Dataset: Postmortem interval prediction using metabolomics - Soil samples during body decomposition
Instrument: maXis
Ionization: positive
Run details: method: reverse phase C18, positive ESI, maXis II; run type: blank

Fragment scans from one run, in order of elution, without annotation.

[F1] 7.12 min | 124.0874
124.087 100
123.097 18
123.044 11

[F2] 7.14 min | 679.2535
365.136 100
337.103 53
366.134 22
338.107 10
243.094 4
367.136 3
340.120 1

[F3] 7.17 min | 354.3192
354.323 100
331.309 53
117.079 34
331.276 34
148.087 32
349.294 32
313.261 30
121.063 28
331.242 25
313.287 24

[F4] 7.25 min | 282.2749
282.274 100
247.245 18
97.062 14
265.237 14
95.081 12
223.243 12
97.101 10
153.063 10
243.116 9
177.163 9

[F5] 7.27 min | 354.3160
331.295 100
354.321 47
332.287 28
313.294 24
350.300 20
329.283 19
349.311 19
97.106 18
352.084 18
293.267 18

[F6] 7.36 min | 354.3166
354.312 100
331.296 85
332.297 47
352.228 32
121.065 25
147.080 22
149.044 22
95.016 21
233.071 20
230.136 20

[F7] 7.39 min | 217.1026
215.176 100
199.089 92
215.012 69
105.035 38

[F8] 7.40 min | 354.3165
354.311 100
331.297 57
332.301 22
161.099 20
100.994 18
290.165 17
95.020 12
293.212 11
349.285 11
164.083 10

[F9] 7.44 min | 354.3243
331.303 100
222.051 30
336.250 27
121.103 24
332.323 24
107.047 24
145.109 22
117.072 22
315.069 21
234.100 20

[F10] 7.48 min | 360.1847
163.075 100
164.085 26
163.042 11

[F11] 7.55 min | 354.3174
331.302 100
98.985 64
354.312 60
222.056 55
334.308 38
313.302 37
141.047 30
332.299 26
121.057 25
79.022 17

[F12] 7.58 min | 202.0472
202.047 100
87.032 10

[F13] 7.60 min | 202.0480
202.046 100
185.124 7
80.949 6

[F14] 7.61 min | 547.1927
337.105 100
233.080 16
338.109 15
337.033 7
338.070 7
339.131 6
310.162 6
307.101 6
247.921 4
272.866 4

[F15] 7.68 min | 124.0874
124.089 100
124.116 2

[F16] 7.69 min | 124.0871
124.086 100
123.036 11
124.061 9

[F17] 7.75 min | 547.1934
337.101 100
338.110 25
234.086 13
337.042 7
189.953 6
372.774 5
233.082 5
297.098 5
339.114 4
209.040 4

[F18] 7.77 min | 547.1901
337.109 100
338.100 14
337.055 13
233.070 8
338.043 7
365.140 6
215.074 5
305.148 5
191.001 5
311.266 4

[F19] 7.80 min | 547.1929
337.100 100
233.077 24
338.098 19
159.068 6
235.056 6
217.040 5
339.122 5
335.208 5
362.927 4
234.092 4

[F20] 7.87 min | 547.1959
337.106 100
338.103 35
337.064 27
233.079 24
337.025 16
325.211 13
355.165 11
234.037 11
339.069 10
298.892 9

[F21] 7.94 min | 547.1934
337.104 100
338.110 28
233.082 18
338.045 8
337.040 8
339.112 5
165.111 5
337.001 5
233.052 4
234.079 4

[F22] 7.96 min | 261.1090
261.108 100
182.145 4
245.154 3
227.018 2

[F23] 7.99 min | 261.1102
261.113 100
169.091 7
110.064 6
229.129 6
235.187 4

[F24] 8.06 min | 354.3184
331.299 100
354.313 91
313.292 27
332.301 16
314.251 12
117.054 11
103.054 11
222.045 10
332.325 10
317.279 10

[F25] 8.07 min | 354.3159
331.296 100
354.317 98
332.306 27
352.224 27
252.280 20
251.277 18
139.148 17
313.239 15
271.239 15
314.282 14

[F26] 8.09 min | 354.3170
331.303 100
354.317 47
332.285 38
272.057 17
91.055 17
87.013 16
338.332 16
331.169 15
249.141 15
228.952 15

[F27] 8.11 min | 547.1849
337.096 100
337.042 38
338.116 35
233.080 23
338.089 22
336.981 15
255.174 11
227.178 10
335.177 8
411.218 7

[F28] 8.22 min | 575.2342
365.135 100
261.105 38
337.088 35
337.104 32
365.095 23
366.152 13
261.157 12
233.080 11
82.941 11
242.836 11

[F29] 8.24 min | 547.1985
337.098 100
338.112 23
233.075 21
203.067 7
241.970 7
338.042 6
529.373 6
335.184 5
333.871 4
336.975 4

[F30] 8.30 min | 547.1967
337.102 100
338.106 43
337.054 13
233.066 11
206.179 8
358.843 7
221.086 7
198.157 6
163.112 6
339.122 6
